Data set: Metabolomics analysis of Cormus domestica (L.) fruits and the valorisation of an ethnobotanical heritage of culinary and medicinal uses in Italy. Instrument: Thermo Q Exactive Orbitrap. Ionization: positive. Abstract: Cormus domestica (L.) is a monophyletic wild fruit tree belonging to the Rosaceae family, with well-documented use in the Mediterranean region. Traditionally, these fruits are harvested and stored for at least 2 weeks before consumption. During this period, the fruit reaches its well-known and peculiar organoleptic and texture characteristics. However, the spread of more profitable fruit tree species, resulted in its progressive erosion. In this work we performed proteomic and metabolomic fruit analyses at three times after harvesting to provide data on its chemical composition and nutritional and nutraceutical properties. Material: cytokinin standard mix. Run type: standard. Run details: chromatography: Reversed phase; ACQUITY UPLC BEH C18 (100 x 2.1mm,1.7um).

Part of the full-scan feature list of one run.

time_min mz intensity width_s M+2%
13.24 168.9423 6.4e5 3 -
13.24 172.9879 5.7e5 5 -
13.24 204.1415 5.6e5 20 -
13.24 300.8480 4.2e5 1 -
13.24 252.9600 3.9e5 3 -
13.24 214.9886 1.4e6 6 -
13.24 230.9617 1.3e6 3 -
13.24 131.9295 4.2e5 2 -
13.24 141.9208 4.1e5 2 -
13.24 225.9995 3.9e5 2 -
13.24 165.9562 3.8e5 2 -
13.24 319.8692 3.7e5 2 -
13.25 156.9523 1.9e6 3 -
13.25 161.9501 1.3e6 2 -
13.25 122.9291 1.2e6 3 -
13.25 166.0020 9.8e5 3 -
13.25 138.9831 8.2e5 5 -
13.25 196.9726 6.4e5 3 -
13.25 181.9744 6.4e5 2 -
13.25 238.9558 4.6e5 3 -
13.25 124.9263 3.1e5 2 -
13.25 163.9480 7.5e5 2 -
13.25 165.9528 7.1e5 3 -
13.25 156.9742 6.4e5 5 -
13.25 317.8717 6.0e5 2 -
13.25 152.9600 5.5e5 2 -
13.25 315.8744 4.8e5 2 -
13.25 369.9239 4.4e5 3 -
13.25 123.0127 4.0e5 3 -
13.25 306.8725 3.5e5 3 -
13.25 188.9784 3.5e5 3 -
13.25 187.9709 3.3e5 1 -
13.26 182.9774 1.9e6 6 -
13.26 154.9761 1.4e6 6 -
13.26 199.9737 8.0e5 5 -
13.26 150.9985 5.0e5 5 -
13.26 161.9977 4.0e5 12 -
13.26 327.9003 8.9e5 6 -
13.27 143.9985 2.2e6 9 -
13.27 127.9844 1.8e6 6 -
13.27 312.9224 1.7e6 4 -
13.27 266.9246 1.7e6 5 -
13.27 105.9535 1.6e6 7 -
13.27 150.9512 1.4e6 9 -
13.27 293.8769 1.3e6 5 -
13.27 295.8746 1.1e6 6 -
13.27 325.9031 1.0e6 5 -
13.27 87.9602 9.7e5 16 -
13.27 237.8841 8.0e5 6 -
13.27 268.9227 6.9e5 5 -
13.27 153.0091 4.6e5 8 -
13.27 314.9204 4.5e5 3 -
13.27 161.0010 4.3e5 16 -
13.27 255.8947 3.2e5 2 -
13.27 295.9273 2.1e6 7 -
13.27 310.9244 1.6e6 4 -
13.27 303.9214 1.1e6 12 -
13.27 173.9611 9.8e5 26 -
13.27 122.9611 7.7e5 5 -
13.27 126.9862 7.5e5 8 -
13.27 247.8798 7.4e5 5 -
13.27 297.8725 7.0e5 6 -
13.27 249.8780 6.5e5 4 -
13.27 278.8980 6.1e5 4 -
13.27 197.0027 5.4e5 9 -
13.27 280.8965 5.2e5 4 -
13.27 294.8757 4.6e5 4 -
13.27 324.9036 4.3e5 2 -
13.27 296.9091 4.2e5 5 -
13.27 189.9797 3.7e5 12 -
13.27 201.9719 3.7e5 3 -
13.27 185.9947 3.2e5 3 -
13.27 239.8822 3.0e5 3 -
13.28 244.8781 1.4e6 4 -
13.28 242.8797 9.8e5 4 -
13.28 252.9088 7.9e5 4 -
13.28 158.9976 5.8e5 12 -
13.28 301.9367 5.4e5 6 -
13.28 246.8758 5.3e5 5 -
13.28 270.8955 4.9e5 6 -
13.28 163.9824 3.5e5 10 -
13.28 297.9277 3.1e5 5 -
13.29 161.9139 1.0e6 7 -
13.29 240.8850 8.3e5 7 -
13.29 164.9917 7.5e5 7 -
13.29 171.9427 6.5e5 5 -
13.29 111.9816 6.4e5 7 -
13.29 163.9118 6.1e5 9 -
13.29 126.9853 4.5e5 7 -
13.29 279.9551 4.2e5 4 -
13.29 149.0183 4.1e5 6 -
13.29 265.9391 3.3e5 6 -
13.29 113.9798 2.9e5 3 -
13.29 304.9200 1.2e6 6 -
13.29 190.0038 6.9e5 13 -
13.29 210.0182 5.0e5 10 -
13.29 292.8774 4.3e5 5 -
13.29 263.9009 4.2e5 7 -
13.29 280.9038 3.3e5 3 -
13.29 199.9375 3.0e5 11 -
13.30 294.9195 1.7e6 10 -
13.30 180.0280 7.2e5 7 -
13.30 156.0417 5.7e5 5 -
13.30 148.0017 4.6e5 8 -
13.30 147.9836 4.2e5 8 -
13.30 207.9857 3.3e5 3 -
13.30 254.9070 3.2e5 3 -
13.30 277.9525 2.9e5 3 -
13.30 117.9913 2.8e5 3 -
13.30 279.9479 2.3e6 7 52
13.30 164.9770 2.0e6 17 -
13.30 140.0679 1.6e6 8 -
13.30 117.9709 6.7e5 14 -
13.30 293.9344 5.4e5 9 -
13.30 298.9069 4.1e5 5 -
13.30 201.0079 3.9e5 1 -
13.30 132.9527 3.8e5 2 -
13.31 164.9803 2.3e6 10 -
13.31 284.9065 4.4e5 10 -
13.31 309.9066 4.2e5 13 -
13.31 173.0349 7.6e5 10 -
13.31 165.9805 7.1e5 16 -
13.31 173.0205 7.0e5 4 -
13.31 144.1380 2.7e5 3 -
13.31 142.0022 2.6e5 5 -
13.32 282.9079 6.3e5 10 -
13.32 118.9833 5.7e5 5 -
13.32 140.0060 3.2e5 16 -
13.32 120.9827 3.1e5 3 -
13.32 157.9776 1.8e6 23 -
13.32 289.9559 4.7e5 9 -
13.32 270.9219 4.3e5 15 -
13.32 271.9202 3.3e5 8 -
13.33 288.9062 5.9e5 8 -
13.33 163.9836 5.2e5 12 -
13.33 224.9182 2.6e5 5 -
13.33 131.9501 1.9e6 28 -
13.33 256.9444 9.7e5 10 -
13.33 201.0085 4.1e5 7 -
13.33 317.9509 3.9e5 8 -
13.33 115.0381 2.8e5 5 -
13.34 272.9168 2.3e6 13 -
13.34 271.9089 1.9e6 19 -
13.34 197.0059 1.5e6 11 -
13.34 281.9109 7.0e5 11 -
13.34 285.2421 3.5e5 17 -
13.34 280.9110 1.0e6 10 -
13.34 316.9012 5.7e5 11 -
13.35 303.9348 4.8e5 11 -
13.35 165.9750 3.6e5 10 -
13.35 318.8993 3.0e5 2 -
13.35 293.9265 5.9e5 11 -
13.35 198.0067 4.6e5 11 -
13.35 223.9974 4.0e5 13 -
13.36 139.0069 3.8e5 15 -
13.36 266.9818 3.2e5 8 -
13.36 317.9007 3.1e5 10 -
13.36 109.9837 2.7e5 11 -
13.36 284.9996 8.3e5 15 -
13.37 177.9921 1.5e6 20 -
13.37 201.0234 8.2e5 18 -
13.38 133.9658 6.3e5 26 -
13.38 193.0859 3.2e5 10 -
13.38 176.0287 3.3e5 11 -
13.39 251.9727 4.9e5 61 -
13.39 108.9759 3.9e5 17 -
13.39 235.1688 2.6e5 4 -
13.40 175.0961 2.7e5 8 -
13.40 280.9611 9.9e5 15 -
13.40 282.9975 3.6e5 15 -
13.41 313.2733 3.7e5 13 -
13.41 217.1431 3.6e5 10 -
13.41 188.1642 3.4e5 11 -
13.41 133.0646 2.9e5 7 -
13.41 159.1570 2.7e5 5 -
13.41 278.9658 2.7e5 4 -
13.41 144.1744 2.7e5 2 -
13.42 175.9882 1.9e6 24 -
13.42 283.9989 2.7e5 12 -
13.43 279.9112 3.8e5 17 -
13.43 140.9957 2.7e5 4 -
13.43 208.9896 4.0e5 17 -
13.45 189.0046 5.4e5 31 -
13.47 186.0117 8.0e5 29 -
13.47 179.9916 4.6e5 20 -
13.47 242.2474 3.6e5 25 -
13.48 185.0125 8.2e5 29 -
13.48 188.0113 3.1e5 27 -
13.48 169.9901 2.6e5 11 -
13.48 164.9802 1.4e6 10 -
13.49 160.0754 2.6e5 12 -
13.50 188.0077 5.5e5 30 -
13.51 192.9718 3.1e5 17 -
13.52 270.2507 2.8e5 3 -
13.52 159.1014 2.6e5 8 -
13.53 157.0176 1.9e6 40 -
13.53 259.1472 2.8e5 6 -
13.54 161.0097 1.2e6 39 -
13.54 184.9887 8.5e5 35 -
13.54 258.9012 4.0e5 27 -
